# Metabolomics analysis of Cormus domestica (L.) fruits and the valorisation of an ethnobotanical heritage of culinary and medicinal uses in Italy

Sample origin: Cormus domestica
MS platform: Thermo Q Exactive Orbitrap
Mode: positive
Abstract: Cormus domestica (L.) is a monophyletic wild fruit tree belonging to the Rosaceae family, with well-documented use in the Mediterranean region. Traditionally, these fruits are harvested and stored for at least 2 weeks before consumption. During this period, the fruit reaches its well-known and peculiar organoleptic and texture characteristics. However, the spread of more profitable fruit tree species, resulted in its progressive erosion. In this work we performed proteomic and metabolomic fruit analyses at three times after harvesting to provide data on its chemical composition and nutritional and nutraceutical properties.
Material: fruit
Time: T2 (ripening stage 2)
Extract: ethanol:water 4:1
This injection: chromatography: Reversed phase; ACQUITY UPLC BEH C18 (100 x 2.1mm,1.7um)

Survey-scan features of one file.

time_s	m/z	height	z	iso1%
325	341.1569	2.9e6	1	15
325	449.1779	1.3e6	-	-
325	336.2014	1.1e6	-	-
326	292.7226	3.4e6	2	33
326	377.2167	4.0e6	1	21
326	584.4378	3.4e6	1	36
326	331.1725	2.6e6	1	16
326	215.1640	2.6e6	1	15
326	197.1535	1.8e6	-	-
326	281.0994	1.7e6	-	-
327	329.1569	8.8e6	1	17
327	352.2327	1.5e6	-	-
327	209.1145	6.6e6	1	11
327	453.1727	4.3e6	1	22
327	274.2011	3.4e6	1	18
327	246.1698	3.1e6	1	14
327	187.1327	3.1e6	1	10
327	448.2174	2.5e6	1	26
327	229.1428	2.4e6	1	13
327	211.1329	1.4e6	-	-
327	193.1223	1.3e6	-	-
327	257.1721	1.3e6	-	-
328	251.1252	9.9e6	1	13
328	411.1986	1.8e6	1	18
328	495.2432	1.3e6	1	26
328	327.1413	1.2e6	-	-
328	512.2699	1.2e6	-	-
328	517.2253	4.2e6	1	23
328	369.1518	4.1e6	1	19
329	153.1272	2.1e6	1	11
329	443.2248	1.6e6	1	25
329	272.5416	1.9e6	2	24
329	484.0760	1.3e6	2	52
329	171.1378	1.2e6	-	-
329	951.1793	4.5e6	1	48
329	268.0415	2.7e6	2	24
330	143.0337	1.9e6	-	-
330	487.2146	8.0e6	1	25
330	339.1413	1.3e6	1	19
330	482.2593	1.3e6	1	24
330	439.1936	1.1e6	-	-
331	389.1779	3.8e6	1	17
331	205.1433	3.2e6	1	11
331	301.0342	2.3e6	1	16
331	384.2225	1.1e6	-	-
331	267.1589	1.0e6	-	-
331	260.1855	4.3e6	1	14
331	232.1541	2.0e6	-	-
331	97.0647	1.3e6	-	-
331	215.1279	1.2e6	-	-
331	289.1644	2.6e6	1	15
331	207.0987	1.1e6	-	-
331	185.1146	1.1e6	-	-
332	313.1620	8.0e6	1	15
332	635.2520	1.6e6	1	34
332	281.1358	1.5e6	-	-
332	441.2094	1.4e6	1	23
332	167.1067	1.4e6	-	-
332	325.0572	2.3e6	2	40
332	569.3139	1.3e6	1	27
332	597.2305	1.2e6	1	25
332	564.3585	1.1e6	-	-
333	345.1518	4.9e6	1	15
333	457.1677	2.9e6	1	22
333	334.0625	1.7e6	2	33
333	630.1339	1.5e6	2	66
333	258.1699	1.3e6	-	-
333	286.2011	1.2e6	-	-
333	299.1828	1.1e6	-	-
333	387.1987	1.7e6	1	18
333	599.1968	2.7e6	1	30
334	366.2119	1.1e6	-	-
334	143.0337	1.8e6	-	-
334	325.1256	1.2e6	-	-
335	153.1272	4.0e6	1	11
335	239.1249	2.0e6	-	-
335	399.1986	2.2e6	1	18
335	129.0908	1.3e6	-	-
335	243.0757	1.1e6	-	-
336	271.1513	2.1e6	1	12
336	415.1935	2.9e6	1	19
336	249.1095	2.0e6	1	14
336	143.0337	2.0e6	-	-
336	211.0936	1.9e6	-	-
336	343.1726	1.4e6	1	20
336	257.1720	1.3e6	-	-
336	424.2777	1.2e6	-	-
336	281.1721	1.5e6	1	18
337	435.1282	2.6e6	1	24
337	273.0754	2.5e6	1	15
337	457.1101	2.0e6	1	23
337	341.1569	4.9e6	1	17
337	263.1252	1.6e6	-	-
338	295.1514	6.0e6	1	17
338	339.7672	1.4e6	2	35
338	318.2273	2.1e6	1	17
338	331.1725	1.7e6	-	-
338	390.2119	1.5e6	-	-
338	103.0752	1.3e6	-	-
338	336.2014	1.2e6	-	-
338	437.1440	1.2e6	-	-
338	111.0803	2.7e6	-	-
338	193.1222	2.5e6	1	13
338	93.0698	1.8e6	-	-
339	151.1116	4.7e6	1	12
339	133.1010	1.7e6	-	-
339	277.1409	1.7e6	1	15
339	255.1588	1.5e6	-	-
339	211.1328	1.3e6	-	-
339	411.1413	1.1e6	-	-
339	233.0855	1.3e6	-	-
339	245.0469	1.5e6	-	-
339	511.1692	2.9e6	1	21
339	324.2015	2.5e6	1	19
339	253.0410	2.1e6	-	-
339	875.4088	1.8e6	1	43
339	465.1732	1.6e6	1	18
340	229.0745	4.3e6	1	11
340	83.0854	3.1e6	-	-
340	487.2145	3.0e6	-	-
340	405.3145	2.4e6	2	46
340	416.3055	2.0e6	2	52
340	265.1640	1.5e6	-	-
340	446.1904	1.4e6	2	51
340	145.1221	1.2e6	-	-
340	305.1432	1.1e6	2	28
340	535.1360	1.1e6	-	-
340	195.0989	6.9e6	-	-
340	352.2327	2.3e6	1	17
340	325.1128	1.6e6	-	-
340	255.0379	1.3e6	-	-
340	229.1407	4.7e6	1	11
341	265.1521	7.2e6	1	12
341	243.1701	4.4e6	1	14
341	507.2045	3.3e6	1	25
341	502.2490	2.2e6	1	23
341	143.1065	1.6e6	-	-
341	488.2697	2.3e6	1	23
341	207.1589	1.2e6	-	-
342	309.1906	7.0e6	1	15
342	129.1272	6.6e6	1	12
342	111.1167	6.0e6	1	8
342	147.1377	4.3e6	1	9
342	143.0337	1.8e6	-	-
342	255.0987	2.3e6	2	21
342	173.1534	2.0e6	-	-
342	555.1957	1.4e6	1	23
342	213.1456	3.4e6	1	13
342	410.2382	2.8e6	1	21
342	257.1720	1.3e6	-	-
342	195.1378	1.1e6	-	-
343	231.1589	6.5e6	1	12
343	535.2145	1.3e6	1	29
343	461.1777	1.3e6	-	-
344	371.1673	5.6e6	1	18
344	292.2269	3.7e6	1	20
344	443.2248	1.9e6	1	20
344	181.0829	1.1e6	-	-
344	143.0337	1.9e6	-	-
345	249.1095	2.6e6	1	12
345	227.1275	2.4e6	1	13
345	373.3170	1.9e6	1	20
345	267.1201	1.7e6	-	-
346	295.1515	8.0e6	1	15
346	318.2273	2.5e6	1	18
346	545.1990	4.3e6	1	25
346	419.0945	4.2e6	1	21
346	147.0439	3.0e6	1	9
346	131.0337	2.4e6	-	-
346	414.1391	1.9e6	1	21
346	221.1173	1.8e6	-	-
346	179.0701	1.7e6	-	-
346	331.1537	1.7e6	-	-
346	345.1694	1.6e6	1	28
346	215.0549	1.4e6	-	-
346	235.0598	1.4e6	-	-
346	197.0780	1.2e6	-	-
346	155.1065	3.7e6	1	10
346	187.1327	2.2e6	-	-
346	173.1171	1.6e6	-	-
346	163.0752	1.5e6	-	-
346	540.2437	1.2e6	1	29
347	262.2011	3.5e6	1	14
347	99.0803	2.4e6	-	-
347	360.2555	6.7e6	2	37
347	697.5219	3.3e6	1	40
347	219.1225	1.7e6	-	-
347	627.2409	1.3e6	1	34
347	355.1725	7.6e6	1	17
347	719.5037	1.3e6	1	39
347	401.2143	5.3e6	1	20
347	241.1043	3.7e6	1	11
347	199.1691	1.1e6	-	-
348	323.1463	2.1e6	1	13
348	379.2323	1.7e6	1	15
348	350.2173	1.5e6	1	22
348	153.1272	7.5e6	1	10
348	517.2252	1.0e7	1	26
348	145.1222	9.4e6	1	8
348	211.1300	7.2e6	1	13
348	127.1116	4.4e6	1	9
348	171.1377	4.2e6	1	11
348	512.2698	4.1e6	1	25
348	173.9847	2.1e6	-	-
349	343.1726	1.3e6	-	-
349	115.0388	2.0e6	-	-
349	233.1145	1.6e6	-	-
350	329.1568	9.0e6	1	16
350	417.1176	4.6e6	1	25
350	439.0995	1.3e6	1	27
350	409.1829	1.1e6	-	-
350	253.1044	3.7e6	1	12
350	167.1040	2.0e6	-	-
350	309.1306	1.1e6	-	-
351	273.1670	4.0e6	1	12
351	173.9847	2.3e6	-	-
351	237.1457	1.7e6	-	-
351	251.1850	1.2e6	-	-
351	313.1619	6.0e6	1	16
351	281.1721	4.3e6	1	16
352	163.1327	7.6e6	1	9
352	299.1828	1.4e6	-	-
352	107.0701	1.4e6	-	-
352	208.1905	1.3e6	-	-
352	471.0893	4.4e6	1	22
352	143.0337	2.1e6	-	-
353	216.1592	2.5e6	1	11
353	449.1062	5.0e6	1	24
353	177.0544	2.8e6	1	13
353	131.0337	1.6e6	-	-
353	209.0808	1.5e6	-	-
353	583.4538	3.5e6	1	35
353	444.1498	1.7e6	1	20
354	302.6907	6.5e6	2	38
354	310.6768	1.7e6	2	32
354	288.9894	1.1e6	-	-
354	611.4851	5.6e6	1	39
354	294.7086	2.8e6	2	41
354	604.3829	1.8e6	1	37
354	314.6738	1.7e6	2	42
354	451.1571	1.4e6	1	26
354	315.6723	1.1e6	2	52
354	427.1571	1.7e6	1	22
355	167.1066	1.6e6	-	-
355	396.3091	1.2e6	2	59
355	225.1483	1.1e6	-	-
355	127.1116	5.8e6	1	8
355	295.1514	5.2e6	1	17
355	211.1299	2.3e6	-	-
355	145.1221	2.3e6	-	-
355	171.1377	1.7e6	-	-
355	275.0912	2.8e6	1	17
355	257.1356	2.7e6	1	12
355	318.2273	1.5e6	-	-
355	459.1257	1.3e6	1	28
355	332.2581	1.3e6	1	25
355	277.1409	1.3e6	-	-
355	271.1524	1.2e6	-	-
356	299.1465	3.7e6	1	15
356	143.0336	1.9e6	-	-
356	225.1092	1.7e6	-	-
356	239.1250	4.8e6	1	12
356	461.8563	1.7e6	2	63
356	99.0803	1.7e6	-	-
356	468.2436	1.3e6	-	-
356	289.1643	6.5e6	1	15
356	473.1990	4.2e6	1	23
356	169.1221	3.9e6	-	-
356	627.2407	1.6e6	1	33
356	183.0779	1.5e6	-	-
357	107.0854	4.8e6	1	9
357	321.1306	3.6e6	1	17
357	472.8473	1.9e6	2	58
357	143.0336	1.7e6	-	-
357	355.1724	1.6e6	1	16
357	487.2145	1.2e6	1	24
357	191.1038	1.2e6	-	-
357	352.2326	1.1e6	-	-
357	329.1568	7.4e6	1	16
357	111.1167	4.5e6	1	9
358	129.1272	4.3e6	1	10
358	309.1905	1.8e6	-	-
358	147.1377	1.6e6	-	-
358	393.1424	1.3e6	-	-
358	172.2057	5.8e6	-	-
358	161.0959	1.4e6	-	-
358	297.1307	1.2e6	-	-
358	309.1670	1.6e6	-	-
359	281.1721	3.7e6	1	13
359	463.2144	2.2e6	1	21
359	173.9847	2.3e6	-	-
360	577.2248	1.1e6	1	34
360	595.1652	2.1e6	1	34
360	617.1471	1.8e6	1	28
360	443.2247	1.7e6	1	24
360	171.1489	1.0e7	1	11
360	253.1410	2.1e6	1	14
361	353.1567	3.9e6	1	19
361	193.1309	3.0e6	1	10
361	489.2301	1.7e6	1	27
361	403.1935	1.4e6	1	22
361	213.1594	1.2e6	-	-
361	242.2839	3.1e6	1	17
361	323.1463	3.0e6	1	20
362	979.2104	1.6e6	1	58
362	397.1830	6.0e6	1	20
362	317.0652	5.8e6	1	18
362	481.1676	3.4e6	1	23
362	275.0492	1.2e6	2	28
362	441.1728	1.1e6	1	24
362	476.2122	1.1e6	-	-
362	340.2593	4.0e6	2	37
362	340.1964	3.0e6	1	15
362	351.2501	1.8e6	2	44
363	345.1517	6.8e6	1	15
363	125.0959	1.8e6	-	-
363	143.1065	1.7e6	-	-
363	810.6057	2.3e6	1	46
363	427.7884	2.1e6	2	45
363	832.5876	1.6e6	1	51
364	355.1724	3.2e6	1	16
364	227.1275	3.7e6	1	12
364	143.0337	1.8e6	-	-
364	429.1728	2.3e6	1	19
364	353.1932	1.2e6	-	-
364	438.7793	1.1e6	2	48
365	153.1272	6.2e6	1	11
365	397.2193	3.0e6	1	24
365	213.1846	1.6e6	-	-
365	147.1377	1.1e7	1	8
365	127.1116	3.6e6	1	9
365	347.1464	3.1e6	1	18
365	311.1464	2.6e6	1	19
365	328.1640	2.5e6	2	37
365	354.2483	2.1e6	1	18
365	417.1093	1.9e6	1	25
365	177.1636	1.7e6	-	-
365	375.2375	1.6e6	-	-
365	409.1152	1.6e6	-	-
365	377.1656	1.5e6	1	23
365	343.1726	1.4e6	-	-
365	639.3558	8.6e6	1	31
365	393.1427	5.3e6	1	19
365	171.1377	5.2e6	1	11
365	260.1855	4.6e6	1	15
365	617.3739	2.8e6	1	34
365	281.1721	2.3e6	-	-
365	231.1588	1.2e6	-	-
365	501.1938	1.1e6	-	-
365	486.1564	1.1e6	2	46
365	189.1483	1.0e6	-	-
366	181.1221	6.4e6	1	13
366	329.1569	6.3e6	1	17
366	482.2590	2.4e6	1	25
366	381.1880	1.9e6	1	19
366	215.1276	1.0e7	1	12
366	177.0883	2.6e6	-	-
366	97.0647	2.0e6	-	-
366	137.0959	1.7e6	-	-
366	372.1720	1.2e6	-	-
366	115.0752	2.9e6	-	-
366	727.3718	2.5e6	1	34
367	487.1937	4.2e6	1	25
367	115.0388	2.6e6	-	-
367	295.1022	1.4e6	-	-
367	481.1588	2.3e6	1	19
367	133.0492	1.1e6	-	-
368	401.2143	4.2e6	1	20
368	399.1986	3.9e6	1	18
368	258.2062	2.3e6	1	16
368	276.1804	2.2e6	1	16
368	248.1490	1.5e6	-	-
368	235.1302	6.1e6	-	-
368	253.1044	6.0e6	1	12
368	230.1748	1.7e6	-	-
368	369.1881	1.1e6	-	-
369	137.1323	1.8e6	-	-
369	193.1194	1.1e6	-	-
369	169.1196	2.3e6	-	-
369	357.1880	5.3e6	1	17
369	529.3894	1.7e6	2	70
369	518.3984	1.5e6	2	56
370	325.1619	2.1e6	-	-
370	487.2144	4.2e6	1	22
371	129.0908	2.5e6	-	-
371	381.2479	2.9e6	1	18
371	201.1847	1.3e6	-	-
371	297.1672	1.1e6	-	-
371	219.1952	1.1e6	-	-
371	403.2298	6.7e6	1	19
371	143.0336	1.8e6	-	-
371	387.1986	1.4e6	1	19
372	258.2062	3.4e6	1	16
372	397.2192	2.2e6	1	21
372	393.1879	1.5e6	1	23
372	177.1635	1.1e6	-	-
372	213.1846	1.1e6	-	-
372	235.1302	8.9e6	1	12
372	195.1378	5.9e6	1	14
372	493.1335	3.5e6	1	27
